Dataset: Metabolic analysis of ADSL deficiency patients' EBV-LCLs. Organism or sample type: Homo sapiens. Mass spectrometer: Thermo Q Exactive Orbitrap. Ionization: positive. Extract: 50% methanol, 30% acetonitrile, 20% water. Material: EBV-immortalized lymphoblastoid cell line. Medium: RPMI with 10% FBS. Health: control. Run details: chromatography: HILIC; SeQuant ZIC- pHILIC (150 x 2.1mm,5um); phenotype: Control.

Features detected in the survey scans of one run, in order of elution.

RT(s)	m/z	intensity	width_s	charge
221	323.062	1.1e5	20	-
221	107.049	9.5e4	16	-
221	226.082	9.0e4	6	-
221	167.084	7.8e4	6	-
222	207.113	5.3e5	16	-
222	118.065	2.7e5	16	-
222	144.081	2.4e5	13	-
222	212.084	2.0e5	18	-
222	178.086	1.2e5	10	-
222	158.092	8.2e4	11	-
223	103.054	5.4e5	16	-
223	404.185	4.3e5	11	1
223	100.112	3.5e5	243	-
223	212.085	1.9e5	39	-
223	270.148	1.0e5	14	-
223	196.097	9.8e4	31	-
223	111.044	9.7e4	45	-
223	710.273	8.9e4	5	-
224	342.169	7.1e5	24	1
224	450.194	3.0e5	25	-
224	240.104	2.5e5	16	-
224	239.093	2.0e5	26	-
224	159.113	1.4e5	16	-
224	401.248	1.1e5	59	-
224	326.146	1.0e5	13	-
224	224.186	9.2e4	34	-
224	454.165	9.1e4	25	-
226	477.205	2.3e5	13	-
226	166.094	1.4e5	16	-
226	521.168	1.3e5	19	-
226	149.060	1.2e5	15	-
226	166.064	1.1e5	11	-
226	239.067	1.0e5	10	-
226	409.211	9.3e4	13	-
227	302.114	9.2e5	26	1
227	283.070	6.7e5	30	1
227	472.176	5.2e5	28	1
227	212.063	9.9e4	25	-
227	155.107	9.1e4	13	-
228	499.187	5.6e5	24	1
228	275.103	2.8e5	58	-
228	494.157	1.5e5	20	-
228	248.160	1.0e5	11	-
228	324.096	1.0e5	26	-
228	787.602	9.5e4	5	-
228	124.076	7.8e4	5	-
229	277.062	4.3e5	26	-
229	252.997	2.8e5	267	-
229	298.115	9.4e4	6	-
229	181.122	8.6e4	13	-
231	139.098	3.8e5	15	-
231	227.139	1.8e5	36	-
231	212.105	1.8e5	92	-
231	258.991	1.0e5	11	-
231	210.113	8.0e4	16	-
231	283.175	7.8e4	25	-
232	261.121	6.1e5	49	1
232	242.083	1.2e5	24	-
233	98.984	2.3e5	9	-
233	172.080	1.3e5	29	-
233	178.072	1.1e5	14	-
233	221.092	1.1e5	25	-
233	188.128	9.3e4	21	-
233	251.164	8.1e4	16	-
234	434.094	1.7e5	19	-
234	201.087	1.1e5	33	-
234	160.025	1.0e5	9	-
236	259.092	8.6e4	11	-
236	105.110	8.5e4	13	-
236	476.062	8.1e4	20	-
237	200.054	9.5e5	14	-
237	201.123	1.8e5	34	-
237	138.043	1.5e5	14	-
237	198.087	9.9e4	20	-
238	175.002	4.6e5	14	-
238	273.167	3.4e5	18	-
238	215.125	3.2e5	19	-
238	236.073	2.7e5	91	-
238	184.061	2.0e5	30	-
238	295.066	1.8e5	10	-
238	84.044	1.7e5	38	-
238	397.126	1.3e5	9	-
238	117.091	1.2e5	18	-
238	223.169	8.9e4	18	-
239	216.066	7.8e5	49	1
239	187.108	5.2e5	38	-
239	217.118	2.4e5	44	-
239	223.096	8.0e4	9	-
241	161.092	1.6e5	49	-
242	262.165	1.8e5	24	-
242	298.083	1.7e5	14	-
242	131.118	1.3e5	23	-
243	342.202	1.5e5	25	-
243	611.184	7.8e4	35	-
245	220.101	3.3e5	31	-
245	279.978	1.2e5	37	-
246	228.098	8.3e5	16	1
246	250.080	6.1e5	16	1
246	234.145	6.1e5	19	-
246	370.200	2.0e5	15	-
246	101.067	8.3e4	31	-
247	174.014	3.5e5	30	-
247	325.038	3.5e5	28	-
247	132.096	2.8e5	8	-
248	195.996	2.5e5	38	-
248	76.076	2.3e5	18	-
248	215.040	1.5e5	29	-
248	102.068	1.2e5	11	-
248	220.182	9.1e4	21	-
248	244.129	8.6e4	13	-
248	212.109	7.9e4	20	-
248	236.113	7.7e4	21	-
250	385.101	2.2e5	29	-
250	303.056	2.1e5	25	-
250	140.071	1.1e5	29	-
250	540.446	1.0e5	11	-
250	302.147	8.4e4	43	-
251	193.095	3.2e5	49	-
251	214.006	1.5e5	37	-
251	170.129	8.2e4	28	-
252	98.984	2.8e5	21	-
252	164.092	2.2e5	18	-
252	132.090	1.2e5	11	-
252	132.088	1.1e5	6	-
252	175.071	8.8e4	19	-
252	117.102	8.7e4	18	-
252	166.111	8.6e4	9	-
252	214.253	8.5e4	39	-
253	212.106	2.1e5	52	-
253	202.071	1.6e5	33	-
253	264.159	1.0e5	28	-
253	132.092	9.1e4	10	-
253	247.129	8.6e4	16	-
255	370.233	7.8e5	15	1
255	88.112	1.4e5	35	-
256	250.051	6.0e5	99	-
256	211.069	4.6e5	27	-
256	106.086	4.6e5	18	-
256	140.011	2.7e5	115	-
256	196.080	1.9e5	47	-
256	787.601	1.1e5	6	-
256	147.076	1.0e5	35	-
256	288.253	1.0e5	14	-
256	126.066	9.6e4	32	-
256	350.192	9.3e4	16	-
256	418.316	9.0e4	13	-
256	462.096	8.2e4	8	-
256	169.134	8.0e4	29	-
257	129.102	4.7e5	23	-
257	133.099	2.7e5	15	-
257	172.060	2.1e5	23	-
257	212.085	2.1e5	44	-
257	192.024	2.0e5	25	-
257	514.312	1.8e5	16	-
257	296.150	9.1e4	24	-
258	179.048	1.9e5	32	-
258	149.117	1.1e5	138	-
258	327.090	1.1e5	14	-
258	208.118	1.0e5	11	-
260	194.118	3.7e5	226	-
260	132.118	1.8e5	20	-
260	134.109	1.7e5	19	-
260	204.109	1.6e5	20	-
260	343.189	1.3e5	15	-
260	226.107	9.0e4	21	-
260	268.154	8.3e4	49	-
260	215.077	7.9e4	10	-
261	141.066	2.9e5	37	-
261	180.088	1.3e5	9	-
261	85.027	1.1e5	16	-
261	115.075	1.0e5	10	-
261	157.061	8.3e4	5	-
262	204.113	5.8e5	15	-
262	116.071	4.8e5	21	-
262	204.115	4.1e5	18	-
262	148.060	3.4e5	28	-
262	204.094	2.1e5	14	-
262	229.141	1.5e5	10	-
262	209.092	1.5e5	11	-
262	216.123	1.3e5	15	-
262	205.122	1.2e5	8	-
262	246.133	1.0e5	89	-
262	262.144	9.5e4	25	-
262	204.041	8.8e4	13	-
262	138.091	8.2e4	29	-
263	204.154	1.9e5	14	-
263	204.203	1.5e5	14	-
263	212.128	1.3e5	11	-
263	228.084	9.3e4	19	-
263	194.048	8.5e4	8	-
265	123.055	8.2e5	14	-
265	445.165	3.1e5	63	-
265	85.028	1.4e5	11	-
266	145.050	2.6e5	19	-
266	205.121	1.6e5	18	-
266	106.050	1.5e5	29	-
266	242.138	8.5e4	35	-
267	188.201	5.4e5	28	-
267	129.066	2.3e5	46	-
267	338.143	1.7e5	15	-
